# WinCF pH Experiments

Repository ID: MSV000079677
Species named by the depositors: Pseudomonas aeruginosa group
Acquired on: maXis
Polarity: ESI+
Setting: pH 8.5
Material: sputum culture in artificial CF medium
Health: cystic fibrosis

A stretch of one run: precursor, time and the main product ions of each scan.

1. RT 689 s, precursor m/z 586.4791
n	mz	I
1	123.040	61
2	125.073	82
3	132.103	71
4	137.093	76
5	153.130	61
6	165.087	68
7	226.131	68
8	255.289	70
9	259.076	61
10	275.192	63
11	292.236	85
12	299.316	72
13	311.294	155
14	313.286	70
15	323.180	72
16	330.128	70
17	331.147	71
18	342.235	68
19	346.259	82
20	363.297	65
21	384.270	67
22	411.325	79
23	552.880	65
24	583.462	69
25	583.601	227
26	583.996	83
27	584.614	191
28	586.480	999

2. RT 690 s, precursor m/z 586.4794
n	mz	I
1	124.092	49
2	127.146	52
3	163.077	48
4	166.081	55
5	172.119	55
6	201.168	52
7	218.214	58
8	219.178	53
9	266.173	47
10	301.293	48
11	311.351	56
12	320.302	58
13	324.323	78
14	348.326	55
15	393.865	69
16	406.301	53
17	498.521	55
18	521.377	49
19	528.445	50
20	529.190	60
21	540.018	67
22	567.474	50
23	569.265	58
24	583.606	48
25	584.499	68
26	584.563	50
27	584.609	69
28	586.474	999

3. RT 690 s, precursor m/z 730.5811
n	mz	I
1	86.106	48
2	127.148	56
3	166.109	49
4	184.073	999
5	218.155	53
6	222.134	46
7	252.263	73
8	253.270	64
9	264.269	112
10	268.267	47
11	278.287	53
12	291.214	58
13	337.272	109
14	339.285	78
15	353.210	54
16	454.493	47
17	495.561	49
18	520.510	57
19	533.505	62
20	550.516	74
21	551.526	107
22	589.548	57
23	590.561	48
24	607.516	49
25	627.959	52
26	633.573	79
27	712.551	59
28	728.502	48

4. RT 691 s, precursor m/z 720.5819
n	mz	I
1	97.072	112
2	98.983	114
3	149.132	112
4	151.120	111
5	152.111	139
6	180.085	112
7	184.074	999
8	185.076	126
9	216.064	133
10	219.213	109
11	247.220	141
12	271.135	109
13	399.363	132
14	408.922	126
15	449.495	116
16	456.990	114
17	483.536	112
18	497.278	170
19	498.278	200
20	521.504	122
21	577.524	454
22	578.522	181
23	579.531	168
24	605.536	244
25	609.315	118
26	717.562	122
27	718.697	118
28	718.814	330

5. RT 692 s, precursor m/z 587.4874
n	mz	I
1	87.081	204
2	95.083	246
3	108.054	311
4	124.085	211
5	130.099	246
6	137.094	238
7	143.082	204
8	161.166	254
9	244.101	207
10	263.204	204
11	269.256	219
12	270.059	204
13	276.278	204
14	287.245	211
15	291.227	238
16	307.309	238
17	308.290	292
18	351.244	207
19	384.340	219
20	405.412	207
21	473.427	204
22	474.452	207
23	494.592	300
24	530.549	207
25	543.429	207
26	584.605	388
27	585.597	242
28	587.485	999

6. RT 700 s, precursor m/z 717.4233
n	mz	I
1	75.024	130
2	95.085	141
3	109.103	181
4	125.001	124
5	135.959	134
6	151.109	173
7	184.074	999
8	189.113	132
9	265.249	138
10	279.267	134
11	339.288	121
12	441.216	158
13	450.422	128
14	495.264	128
15	497.276	614
16	498.280	339
17	522.562	132
18	524.135	128
19	573.490	322
20	577.517	379
21	578.542	128
22	579.523	209
23	581.375	121
24	584.216	126
25	674.633	138
26	713.582	130
27	715.660	121
28	717.423	445

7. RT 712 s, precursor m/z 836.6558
n	mz	I
1	104.109	149
2	111.115	291
3	157.124	111
4	159.869	127
5	177.111	120
6	184.072	999
7	185.974	116
8	186.076	134
9	244.120	142
10	245.918	129
11	263.946	145
12	264.269	111
13	282.281	118
14	289.169	113
15	291.231	118
16	313.100	111
17	357.073	127
18	467.700	111
19	483.497	125
20	561.453	142
21	578.131	111
22	578.580	185
23	625.595	131
24	649.480	116
25	777.549	122
26	782.557	113
27	834.477	151
28	836.661	857

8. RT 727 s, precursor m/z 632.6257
n	mz	I
1	124.087	148
2	130.156	146
3	136.059	144
4	137.130	128
5	159.025	133
6	170.088	133
7	172.129	144
8	250.256	261
9	252.268	446
10	264.269	999
11	265.267	139
12	266.286	133
13	268.297	128
14	283.266	159
15	285.240	131
16	309.281	161
17	314.273	131
18	319.223	126
19	333.277	128
20	354.383	141
21	366.242	131
22	375.256	183
23	376.281	170
24	380.360	141
25	514.549	131
26	556.526	192
27	629.550	183
28	630.515	172

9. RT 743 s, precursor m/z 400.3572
n	mz	I
1	73.982	103
2	81.069	124
3	101.071	111
4	106.067	133
5	107.073	109
6	108.088	139
7	123.086	205
8	124.088	250
9	135.087	111
10	148.076	124
11	149.096	148
12	177.136	152
13	183.099	109
14	207.179	126
15	210.096	124
16	213.118	143
17	259.195	111
18	260.201	109
19	279.144	103
20	296.289	128
21	296.332	122
22	313.183	103
23	319.308	122
24	360.356	126
25	380.292	113
26	384.337	133
27	398.304	124
28	400.360	999

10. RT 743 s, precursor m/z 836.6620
n	mz	I
1	97.075	115
2	111.030	113
3	144.098	133
4	146.983	167
5	184.075	441
6	207.159	101
7	209.175	108
8	227.242	103
9	303.153	131
10	331.188	115
11	341.211	110
12	371.386	94
13	412.008	94
14	480.530	101
15	494.527	88
16	494.585	113
17	495.575	104
18	522.600	99
19	534.422	113
20	645.552	117
21	652.596	146
22	653.614	88
23	700.661	97
24	741.664	99
25	776.595	131
26	832.666	90
27	833.607	88
28	836.659	999

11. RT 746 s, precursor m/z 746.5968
n	mz	I
1	89.056	122
2	125.085	134
3	184.073	999
4	185.076	213
5	211.113	106
6	223.130	110
7	267.133	118
8	267.198	114
9	287.096	106
10	310.314	155
11	311.252	102
12	337.178	106
13	353.194	116
14	371.116	118
15	422.302	108
16	435.371	130
17	437.322	118
18	467.567	152
19	493.379	108
20	577.519	169
21	603.535	315
22	604.537	361
23	605.549	674
24	606.552	309
25	649.357	104
26	742.540	126
27	744.834	245
28	746.602	592

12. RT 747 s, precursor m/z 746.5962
n	mz	I
1	130.161	99
2	180.183	114
3	184.073	999
4	185.078	141
5	205.118	109
6	207.118	107
7	214.201	97
8	221.151	106
9	227.202	102
10	267.174	99
11	325.388	91
12	377.308	102
13	467.379	111
14	467.547	114
15	538.629	96
16	541.900	94
17	557.846	101
18	558.696	92
19	603.535	264
20	604.530	238
21	604.622	104
22	605.548	494
23	609.747	109
24	742.823	91
25	743.582	186
26	744.576	126
27	744.641	111
28	746.602	285

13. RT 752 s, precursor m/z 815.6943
n	mz	I
1	124.094	39
2	133.084	37
3	144.111	51
4	147.189	40
5	170.895	57
6	184.073	999
7	185.080	97
8	209.059	49
9	264.267	146
10	268.105	43
11	293.249	41
12	299.055	39
13	337.279	45
14	353.359	39
15	377.404	40
16	467.550	44
17	496.574	47
18	528.376	39
19	538.693	38
20	616.597	109
21	617.605	98
22	634.611	48
23	635.619	71
24	756.803	39
25	796.669	60
26	811.602	42
27	812.601	62
28	813.677	52

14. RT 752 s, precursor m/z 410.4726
n	mz	I
1	101.075	113
2	106.067	153
3	107.069	155
4	124.086	138
5	130.063	146
6	132.103	98
7	140.145	131
8	145.099	191
9	147.088	166
10	151.122	149
11	158.162	138
12	158.192	127
13	189.116	118
14	242.288	120
15	243.301	124
16	263.307	164
17	281.117	109
18	281.190	122
19	293.171	109
20	296.321	109
21	313.294	102
22	350.883	98
23	382.282	118
24	395.357	129
25	407.428	111
26	408.303	100
27	408.384	118
28	410.473	999

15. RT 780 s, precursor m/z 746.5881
n	mz	I
1	123.124	80
2	124.089	174
3	149.130	80
4	153.123	75
5	183.941	73
6	184.073	999
7	185.072	154
8	210.121	86
9	211.177	77
10	215.123	75
11	237.182	71
12	247.253	88
13	291.239	101
14	296.263	110
15	305.253	86
16	309.301	75
17	336.281	71
18	424.458	89
19	466.533	73
20	510.513	78
21	512.392	110
22	560.498	74
23	601.553	85
24	603.532	171
25	603.890	97
26	605.546	321
27	606.555	132
28	744.728	77

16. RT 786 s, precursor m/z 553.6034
n	mz	I
1	101.093	57
2	110.070	60
3	133.083	50
4	148.069	45
5	254.285	119
6	257.214	42
7	265.311	47
8	267.265	49
9	269.276	47
10	282.318	52
11	289.294	53
12	296.342	48
13	317.158	47
14	422.433	43
15	449.141	42
16	465.539	47
17	466.541	45
18	478.227	50
19	492.559	42
20	508.543	999
21	509.042	67
22	509.550	459
23	510.552	122
24	511.546	47
25	534.549	62
26	550.628	341
27	551.447	49
28	551.633	193

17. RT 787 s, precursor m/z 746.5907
n	mz	I
1	147.079	101
2	180.034	101
3	184.073	976
4	206.087	103
5	207.127	106
6	208.106	95
7	264.298	108
8	283.260	87
9	300.297	98
10	385.274	97
11	386.280	92
12	386.397	94
13	438.476	92
14	468.518	101
15	494.557	142
16	524.568	105
17	577.457	100
18	603.532	340
19	604.537	217
20	605.549	999
21	606.550	312
22	606.719	112
23	619.515	89
24	743.737	89
25	744.570	184
26	744.580	101
27	744.828	109
28	746.600	314

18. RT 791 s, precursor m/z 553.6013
n	mz	I
1	97.029	58
2	101.068	71
3	140.140	62
4	144.078	59
5	183.122	58
6	229.114	52
7	247.076	82
8	271.226	58
9	300.284	60
10	333.139	52
11	340.358	57
12	364.115	60
13	406.941	62
14	436.218	75
15	444.929	63
16	450.397	70
17	491.180	61
18	508.140	62
19	508.546	999
20	509.548	480
21	510.552	65
22	511.572	68
23	512.257	54
24	519.553	63
25	550.628	276
26	551.347	79
27	551.460	62
28	551.628	251

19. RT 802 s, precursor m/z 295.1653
n	mz	I
1	78.928	200
2	116.004	165
3	117.957	250
4	124.087	195
5	127.070	148
6	136.965	137
7	147.062	132
8	150.098	145
9	151.098	176
10	173.064	176
11	190.932	263
12	193.164	156
13	211.088	154
14	213.116	999
15	213.149	151
16	214.110	370
17	224.106	132
18	234.983	148
19	237.115	370
20	238.102	263
21	254.138	332
22	254.886	135
23	254.924	143
24	255.140	156
25	256.144	151
26	270.903	167
27	278.138	176
28	288.932	143
